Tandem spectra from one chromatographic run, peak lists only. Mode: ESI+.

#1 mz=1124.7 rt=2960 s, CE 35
995.6 6
1038.6 4
1065.8 22
1066.6 100
1096.6 4
1106.6 28

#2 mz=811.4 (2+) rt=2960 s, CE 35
666.3 13
680.2 52
681.0 15
722.9 19
736.8 100
737.4 31
788.4 22
793.7 12
1165.6 21
1222.6 8

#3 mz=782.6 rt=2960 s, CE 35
311.2 25
314.2 25
335.3 93
500.4 25
571.4 100
589.5 54
641.4 39
671.6 25
754.2 27
764.7 31

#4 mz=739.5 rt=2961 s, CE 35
597.5 32
598.4 100

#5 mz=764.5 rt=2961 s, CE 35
567.7 6
585.4 64
595.4 100
601.8 5
623.6 12
670.5 6
743.3 5
746.3 10

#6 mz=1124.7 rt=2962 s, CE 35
995.6 7
1065.8 30
1066.6 100
1096.7 4
1106.1 11
1106.7 19

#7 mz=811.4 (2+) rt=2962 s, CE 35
666.2 12
679.9 16
680.6 46
722.8 14
736.7 100
737.4 23
788.6 14
1164.6 11
1165.6 15
1222.6 8

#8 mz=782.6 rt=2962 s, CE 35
311.3 42
335.3 100
502.4 26
503.8 27
504.5 23
520.2 27
571.5 86
589.3 94
641.4 33
738.5 33

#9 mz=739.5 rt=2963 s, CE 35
597.4 51
598.4 100

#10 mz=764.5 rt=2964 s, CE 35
335.4 8
463.5 8
553.7 7
567.4 14
585.4 60
595.3 100
623.2 16
676.4 6
745.6 11
746.3 7

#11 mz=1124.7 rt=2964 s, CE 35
995.6 6
1066.5 100
1106.7 26

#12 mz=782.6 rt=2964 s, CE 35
311.3 74
335.3 46
439.1 20
500.1 19
502.3 21
520.6 29
571.4 71
589.4 100
641.5 20
651.7 22

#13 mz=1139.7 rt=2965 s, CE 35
1010.6 4
1081.5 100
1121.5 38

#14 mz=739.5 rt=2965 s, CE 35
597.5 41
598.4 100

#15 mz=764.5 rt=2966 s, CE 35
476.3 7
496.8 7
585.5 71
595.5 100
604.1 12
623.3 18
670.5 11
729.6 11
736.7 7
746.3 14

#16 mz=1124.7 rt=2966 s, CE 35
995.6 7
1038.6 4
1065.8 30
1066.6 100
1096.6 5
1105.7 4
1106.6 25

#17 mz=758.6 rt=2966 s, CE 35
281.1 70
316.7 79
494.2 60
503.1 79
504.5 100
537.9 60
575.4 80
628.5 67
641.2 58
653.2 62

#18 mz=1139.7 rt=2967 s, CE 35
1081.5 100
1121.6 35

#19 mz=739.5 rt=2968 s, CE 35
597.6 23
598.4 100

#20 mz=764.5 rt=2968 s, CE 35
395.2 4
496.3 5
567.4 10
585.4 54
595.4 100
597.4 5
622.3 5
623.5 8
728.3 4
746.4 10

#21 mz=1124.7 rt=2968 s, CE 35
995.6 7
1038.6 4
1066.5 100
1106.6 25

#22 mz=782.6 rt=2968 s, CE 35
311.3 23
315.8 31
335.2 65
451.4 21
473.0 33
504.4 56
507.4 24
571.3 84
589.4 100
737.0 25

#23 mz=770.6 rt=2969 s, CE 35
313.3 6
491.3 80
492.3 100
519.5 33
520.3 45
573.5 8
601.4 6

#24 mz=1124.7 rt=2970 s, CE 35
995.7 6
1038.7 5
1065.9 14
1066.6 100
1096.5 5
1106.6 28

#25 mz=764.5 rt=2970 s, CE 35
457.2 4
553.3 4
585.5 54
587.4 4
595.3 100
597.2 11
623.4 6
728.2 15
729.2 7
746.3 6

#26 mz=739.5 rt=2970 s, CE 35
597.6 23
598.4 100

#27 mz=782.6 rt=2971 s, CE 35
317.4 41
335.3 59
487.5 35
500.3 58
502.0 31
553.6 28
571.5 87
589.3 100
641.4 37
764.1 31

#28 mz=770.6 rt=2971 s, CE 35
491.2 80
492.3 100
519.2 27
520.2 53
553.2 10
591.2 4
752.4 9

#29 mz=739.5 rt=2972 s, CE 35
597.6 30
598.4 100

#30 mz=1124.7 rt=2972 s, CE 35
995.7 5
1066.5 100
1106.6 27

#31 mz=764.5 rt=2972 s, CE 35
305.4 7
407.4 6
473.2 7
497.2 13
553.8 12
585.5 25
595.4 100
623.2 8
728.3 6
746.1 17

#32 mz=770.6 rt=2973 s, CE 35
313.3 5
335.2 7
491.3 65
492.3 100
519.3 27
520.3 46
573.6 5
591.2 7
629.5 4
752.3 8

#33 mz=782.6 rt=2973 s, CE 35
311.3 48
317.1 25
335.3 63
502.4 30
504.1 31
571.5 85
589.2 100
722.5 24
732.6 25
764.0 29

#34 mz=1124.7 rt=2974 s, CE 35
995.6 8
1038.6 5
1066.0 22
1066.6 100
1096.6 4
1106.6 30

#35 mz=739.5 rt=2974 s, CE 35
597.6 25
598.5 100

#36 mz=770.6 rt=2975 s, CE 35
313.4 4
491.2 77
492.2 100
519.4 26
520.3 48
591.4 4
611.3 4
752.1 11

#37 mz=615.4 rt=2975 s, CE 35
233.2 7
247.3 7
261.3 9
311.2 8
377.2 8
429.4 27
523.4 8
557.3 19
597.3 100
598.3 7

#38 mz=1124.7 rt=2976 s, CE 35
995.7 7
1066.5 100
1106.6 25

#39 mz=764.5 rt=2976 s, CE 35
362.5 7
485.5 6
493.3 5
519.3 7
567.6 6
585.2 51
595.4 100
597.5 9
715.6 5
746.5 17

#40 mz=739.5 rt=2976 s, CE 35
597.5 30
598.4 100

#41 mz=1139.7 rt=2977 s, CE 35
1010.5 5
1081.6 100
1121.6 38

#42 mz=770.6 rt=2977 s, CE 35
313.2 5
335.4 5
491.2 100
492.3 89
519.3 32
520.3 44
554.9 4
601.6 7
752.3 7

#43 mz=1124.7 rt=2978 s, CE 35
995.6 6
1066.5 100
1106.5 24

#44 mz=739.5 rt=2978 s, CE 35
597.5 25
598.4 100

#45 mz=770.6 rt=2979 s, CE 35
335.0 6
491.2 60
492.3 100
493.5 5
519.3 50
520.3 44
521.3 7
553.2 6
591.1 7
752.2 7

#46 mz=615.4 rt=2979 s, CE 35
221.2 5
247.3 5
287.3 5
299.3 5
377.2 5
429.3 14
557.3 17
579.4 6
597.3 100
598.1 6

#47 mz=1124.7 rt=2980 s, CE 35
995.6 5
1066.5 100
1106.6 24

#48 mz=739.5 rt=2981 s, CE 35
597.6 23
598.4 100

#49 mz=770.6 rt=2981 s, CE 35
313.3 6
317.4 5
335.3 4
491.3 62
492.3 100
519.4 18
520.4 30
591.1 10
601.4 6
752.4 6

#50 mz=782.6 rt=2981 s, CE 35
452.2 95
477.0 82
504.4 82
547.6 43
571.3 64
589.4 100
641.6 89
708.1 70
746.7 48
764.3 44

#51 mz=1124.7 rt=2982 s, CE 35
995.5 9
1038.7 5
1066.0 49
1066.6 100
1105.9 6
1106.6 28

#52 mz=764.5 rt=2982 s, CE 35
317.5 5
553.2 11
567.5 8
585.4 56
595.3 100
623.1 5
735.2 4
747.3 9

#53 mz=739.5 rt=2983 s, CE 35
597.7 25
598.4 100

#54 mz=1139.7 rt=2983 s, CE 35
1010.5 4
1081.5 100
1121.6 37

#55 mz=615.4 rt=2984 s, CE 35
221.2 5
247.1 6
363.3 6
389.3 7
429.4 18
447.2 5
539.3 5
557.4 20
597.3 100
598.3 7

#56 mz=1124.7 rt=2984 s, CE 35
995.5 7
1066.5 100
1106.6 24

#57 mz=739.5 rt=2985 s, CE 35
598.3 100

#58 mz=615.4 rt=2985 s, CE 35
261.2 6
429.2 17
447.3 6
450.2 6
513.4 6
539.3 5
557.4 15
579.4 7
597.3 100
598.3 11

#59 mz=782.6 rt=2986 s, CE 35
311.2 34
335.2 84
365.4 36
497.3 60
500.6 43
502.6 33
520.4 43
553.3 44
589.4 100
732.9 33

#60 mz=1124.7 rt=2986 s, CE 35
995.7 6
1038.6 4
1065.7 44
1066.6 100
1105.8 9
1106.6 26

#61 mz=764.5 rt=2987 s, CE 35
475.3 6
504.3 6
553.5 12
567.3 5
585.5 59
595.3 100
603.8 5
623.3 8
728.6 11
746.4 5

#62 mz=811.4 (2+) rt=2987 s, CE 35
665.9 8
666.6 10
680.2 51
680.9 14
723.0 10
736.7 100
737.5 24
788.3 16
1164.6 10
1165.6 14

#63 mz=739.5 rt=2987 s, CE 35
597.6 16
598.4 100

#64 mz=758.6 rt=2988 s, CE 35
281.1 45
336.6 45
476.4 60
494.2 49
503.1 39
504.4 100
522.4 50
594.9 33
662.7 51
740.1 57

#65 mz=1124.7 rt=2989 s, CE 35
995.6 7
1038.5 5
1065.8 12
1066.6 100
1106.6 29

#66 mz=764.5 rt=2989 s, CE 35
377.3 9
431.4 5
553.2 11
567.5 8
585.4 31
595.4 100
597.8 7
623.4 18
728.2 7
746.4 10

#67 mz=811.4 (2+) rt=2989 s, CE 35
666.2 10
680.2 41
680.9 8
722.7 11
736.9 100
788.2 13
793.6 9
1164.7 7
1165.6 13
1166.5 6

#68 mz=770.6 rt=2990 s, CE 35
313.3 6
491.3 73
492.3 100
493.5 7
519.3 31
520.4 63
573.4 7
591.1 10
629.3 6
752.3 7

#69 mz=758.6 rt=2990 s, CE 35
265.2 31
475.9 77
494.1 52
502.7 45
504.4 87
561.2 30
654.4 29
662.7 100
713.9 35
722.2 54

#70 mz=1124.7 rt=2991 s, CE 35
995.6 6
1066.0 24
1066.6 100
1096.6 5
1106.6 28

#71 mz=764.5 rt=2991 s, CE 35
340.6 7
463.1 7
493.3 11
567.4 17
585.3 30
595.5 100
598.0 6
606.7 7
708.2 6
746.3 7

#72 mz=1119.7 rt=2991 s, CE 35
817.5 52
877.4 51
921.8 42
960.7 39
1008.7 49
1013.7 44
1075.6 76
1076.7 38
1091.8 100
1092.6 87

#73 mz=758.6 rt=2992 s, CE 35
281.0 100
476.4 51
494.4 47
497.0 45
504.1 60
505.4 55
584.5 54
617.6 54
722.7 86
740.1 84

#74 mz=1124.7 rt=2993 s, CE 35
995.6 6
1038.6 4
1065.6 44
1066.6 100
1105.7 10
1106.6 25

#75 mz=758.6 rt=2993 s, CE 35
281.2 100
301.2 38
322.3 51
476.3 36
494.4 93
504.4 85
617.4 39
683.7 73
722.0 52
733.4 32

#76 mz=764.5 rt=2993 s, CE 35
281.6 9
457.2 10
540.2 8
553.3 7
585.4 77
595.3 100
600.5 6
623.4 20
729.1 7
746.4 23

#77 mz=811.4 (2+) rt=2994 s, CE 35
666.4 7
680.2 49
681.0 11
722.8 11
728.1 7
736.9 100
788.5 23
1066.5 8
1165.6 17
1222.6 8

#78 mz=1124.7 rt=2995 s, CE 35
995.7 6
1065.6 35
1066.6 100
1096.6 5
1105.6 7
1106.6 26

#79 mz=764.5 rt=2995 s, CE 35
406.0 9
427.9 8
503.3 17
553.3 31
567.4 16
584.9 12
585.6 100
595.3 96
622.8 9
746.7 15

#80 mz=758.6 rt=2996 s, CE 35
218.1 20
281.1 25
476.4 25
497.2 40
504.5 100
554.0 48
591.8 25
616.7 43
641.3 29
712.3 20

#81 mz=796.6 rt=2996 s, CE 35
339.2 36
421.4 17
422.4 22
519.4 18
553.3 29
599.5 44
617.0 44
617.6 100
737.1 14
778.5 41

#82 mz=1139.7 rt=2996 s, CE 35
1010.5 4
1081.6 100
1121.6 40

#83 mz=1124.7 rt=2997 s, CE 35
995.2 5
1038.6 4
1066.5 100
1096.6 4
1106.7 22

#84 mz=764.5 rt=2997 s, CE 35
305.2 12
457.7 14
511.2 16
553.2 21
567.6 17
585.5 74
595.3 100
623.5 25
711.7 16
746.4 37

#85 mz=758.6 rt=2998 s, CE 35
281.2 35
388.5 52
466.7 56
476.7 30
494.4 28
503.2 35
617.9 41
662.3 55
709.2 29
740.4 100

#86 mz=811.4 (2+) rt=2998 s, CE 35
666.6 8
680.2 42
680.9 13
722.7 12
736.9 100
788.3 13
793.5 9
1066.5 7
1164.5 7
1165.5 18

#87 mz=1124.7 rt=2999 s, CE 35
995.5 8
1038.6 5
1066.0 19
1066.6 100
1106.6 28

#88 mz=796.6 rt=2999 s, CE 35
335.3 20
440.9 20
500.2 15
599.3 30
617.4 100
655.4 40
737.2 18
777.2 18
778.5 67
779.6 44

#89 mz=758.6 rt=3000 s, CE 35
315.4 29
476.5 12
504.3 100
520.6 15
537.4 15
547.1 26
589.8 17
617.5 38
731.2 20
734.6 34

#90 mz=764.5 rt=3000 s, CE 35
309.3 21
413.5 13
506.1 8
547.5 8
585.4 67
591.1 8
595.5 100
670.0 9
704.9 12
728.2 8

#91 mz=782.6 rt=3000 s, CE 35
241.2 45
307.3 43
326.3 50
409.4 70
497.2 66
522.4 71
571.4 51
589.2 100
652.6 49
735.5 49

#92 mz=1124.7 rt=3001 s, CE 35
995.6 7
1038.6 4
1065.9 17
1066.6 100
1096.6 4
1106.6 28

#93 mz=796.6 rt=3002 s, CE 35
335.2 10
478.5 11
516.1 8
548.4 13
553.4 15
590.8 8
599.5 24
617.4 100
750.3 16
778.4 17

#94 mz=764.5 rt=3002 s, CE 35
309.4 9
475.5 13
585.5 60
591.3 8
595.6 100
623.4 12
630.4 8
728.1 9
729.0 11
746.3 12

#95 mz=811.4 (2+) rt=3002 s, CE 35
666.3 8
680.2 40
680.9 14
722.9 13
736.9 100
788.3 15
789.0 6
793.6 8
1164.7 8
1165.6 15

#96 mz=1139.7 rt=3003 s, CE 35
1081.5 100
1121.5 38

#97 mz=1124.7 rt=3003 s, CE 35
995.7 6
1038.6 4
1066.6 100
1106.6 24

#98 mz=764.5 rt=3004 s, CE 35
493.3 7
511.4 7
552.2 9
585.6 58
595.4 100
597.3 11
622.8 10
623.5 8
647.3 8
746.4 30

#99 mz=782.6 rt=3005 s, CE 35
315.3 35
359.4 36
470.1 37
520.1 56
553.2 62
554.5 55
570.3 37
589.3 100
641.2 37
723.5 44

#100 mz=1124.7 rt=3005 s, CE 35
995.6 6
1066.5 100
1106.6 25

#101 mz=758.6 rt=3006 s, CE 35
241.1 18
281.1 57
298.4 21
342.7 19
476.3 69
494.6 38
504.2 100
527.5 20
646.4 22
740.4 49

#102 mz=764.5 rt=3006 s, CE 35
477.0 8
507.2 9
553.2 18
567.5 16
585.5 60
588.0 11
595.3 100
729.5 11
741.7 7
746.3 30

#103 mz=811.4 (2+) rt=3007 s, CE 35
666.3 17
680.2 55
680.9 15
723.1 14
736.7 100
737.4 30
788.4 15
794.0 10
1164.5 9
1165.5 18

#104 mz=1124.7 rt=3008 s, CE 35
995.6 7
1065.7 13
1066.6 100
1106.6 27

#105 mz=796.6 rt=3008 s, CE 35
319.2 13
339.2 24
519.4 31
548.7 23
617.0 15
617.6 100
710.1 15
737.5 14
738.5 16
750.4 17

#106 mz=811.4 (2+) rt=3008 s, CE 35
666.2 18
680.2 55
680.9 22
722.9 16
736.7 100
737.4 36
788.3 18
793.5 10
1165.5 20
1222.6 11

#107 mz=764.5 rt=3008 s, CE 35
313.0 21
521.2 17
553.3 20
585.4 100
595.4 100
623.4 17
670.5 21
705.2 24
719.3 18
746.4 18

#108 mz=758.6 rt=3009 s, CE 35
281.2 100
437.1 52
469.2 54
476.6 60
479.2 40
494.4 60
504.3 84
593.4 54
597.4 51
617.4 52

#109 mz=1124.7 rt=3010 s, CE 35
995.6 7
1038.4 4
1065.7 14
1066.6 100
1096.6 4
1106.6 27

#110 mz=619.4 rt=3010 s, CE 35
221.2 17
352.3 17
525.6 16
526.5 30
527.5 48
539.4 33
544.4 21
583.4 33
600.5 54
601.3 100

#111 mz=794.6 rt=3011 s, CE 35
231.5 10
336.2 9
497.3 8
517.0 9
584.5 16
597.5 55
615.6 100
772.1 17
773.5 11
776.6 15

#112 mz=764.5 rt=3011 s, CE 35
307.2 12
585.4 100
595.5 59
597.4 15
646.7 10
710.3 11
721.8 23
729.0 11
746.3 52
747.2 12

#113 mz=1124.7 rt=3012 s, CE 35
995.6 7
1038.5 4
1066.0 21
1066.6 100
1096.6 4
1106.5 30

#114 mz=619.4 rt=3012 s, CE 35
221.2 17
352.2 15
353.2 19
407.1 12
526.3 25
527.4 38
539.3 47
583.4 19
600.4 81
601.4 100

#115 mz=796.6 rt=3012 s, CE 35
335.6 17
337.2 15
357.1 15
475.4 19
571.4 16
599.4 21
616.7 23
617.4 100
737.5 25
778.4 24

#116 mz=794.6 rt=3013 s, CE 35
313.4 15
519.8 9
553.6 12
592.6 7
597.5 22
615.3 100
648.9 12
749.5 7
766.0 7
785.3 12

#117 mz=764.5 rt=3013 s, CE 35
313.2 15
458.1 15
567.6 27
585.3 69
595.5 100
623.6 19
644.6 22
674.3 17
728.4 14
746.5 35

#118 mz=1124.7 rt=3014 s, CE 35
995.6 8
1038.5 6
1066.0 36
1066.7 100
1096.6 4
1106.6 30
